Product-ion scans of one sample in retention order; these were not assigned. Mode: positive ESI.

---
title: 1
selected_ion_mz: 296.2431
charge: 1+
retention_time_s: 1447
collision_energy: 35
mz: [251.1827, 254.9465]
y: [1000, 143]

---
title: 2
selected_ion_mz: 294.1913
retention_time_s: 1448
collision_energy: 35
mz: [123.1091, 230.2896, 231.0326, 249.0738, 252.9409, 276.1178]
y: [43, 75, 161, 1000, 70, 109]

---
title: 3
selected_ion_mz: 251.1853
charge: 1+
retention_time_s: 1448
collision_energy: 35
mz: [101.1176, 117.0252, 135.0195, 175.0927, 193.0635, 204.9852, 209.0656, 210.1380, 215.1359, 233.0982, 235.1136, 236.0806]
y: [54, 893, 175, 702, 171, 133, 56, 63, 59, 709, 1000, 64]

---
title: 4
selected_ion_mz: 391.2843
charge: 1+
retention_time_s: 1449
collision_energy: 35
mz: [149.0999, 150.1706, 167.0810, 260.0284, 260.7425, 278.9348, 309.0260, 327.1042, 344.9546, 372.8914, 374.1628]
y: [1000, 51, 244, 86, 82, 337, 45, 44, 50, 70, 41]

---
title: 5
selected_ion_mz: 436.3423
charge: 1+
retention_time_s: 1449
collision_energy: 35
mz: [390.1649, 391.0487]
y: [44, 1000]

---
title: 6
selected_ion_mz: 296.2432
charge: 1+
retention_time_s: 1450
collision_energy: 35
mz: [251.0934, 254.9246, 278.1444]
y: [1000, 109, 41]

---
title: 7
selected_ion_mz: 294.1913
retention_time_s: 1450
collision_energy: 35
mz: [231.1355, 249.2012, 276.0985]
y: [169, 1000, 103]

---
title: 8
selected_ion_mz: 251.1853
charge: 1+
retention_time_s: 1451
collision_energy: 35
mz: [114.9897, 116.9730, 135.0583, 191.0188, 193.1066, 204.8993, 208.8404, 209.9887, 233.1516, 234.9771, 235.9537]
y: [46, 652, 107, 83, 116, 94, 57, 79, 479, 1000, 46]

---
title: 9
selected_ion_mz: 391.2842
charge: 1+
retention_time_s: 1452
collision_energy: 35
mz: [149.0361, 150.1246, 167.0386, 279.0673, 327.1189, 344.9792, 349.8769]
y: [1000, 55, 223, 298, 49, 42, 55]

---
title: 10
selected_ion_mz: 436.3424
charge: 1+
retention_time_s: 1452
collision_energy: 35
mz: [373.0050, 391.1864]
y: [42, 1000]

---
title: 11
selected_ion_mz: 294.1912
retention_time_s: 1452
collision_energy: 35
mz: [101.1060, 230.9145, 249.1555, 276.0668]
y: [58, 163, 1000, 116]

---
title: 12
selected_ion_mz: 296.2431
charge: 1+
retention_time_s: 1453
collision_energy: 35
mz: [251.1384, 254.9514, 278.0047]
y: [1000, 161, 67]

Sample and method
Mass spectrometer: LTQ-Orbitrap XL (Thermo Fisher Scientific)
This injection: blank or medium control
Title: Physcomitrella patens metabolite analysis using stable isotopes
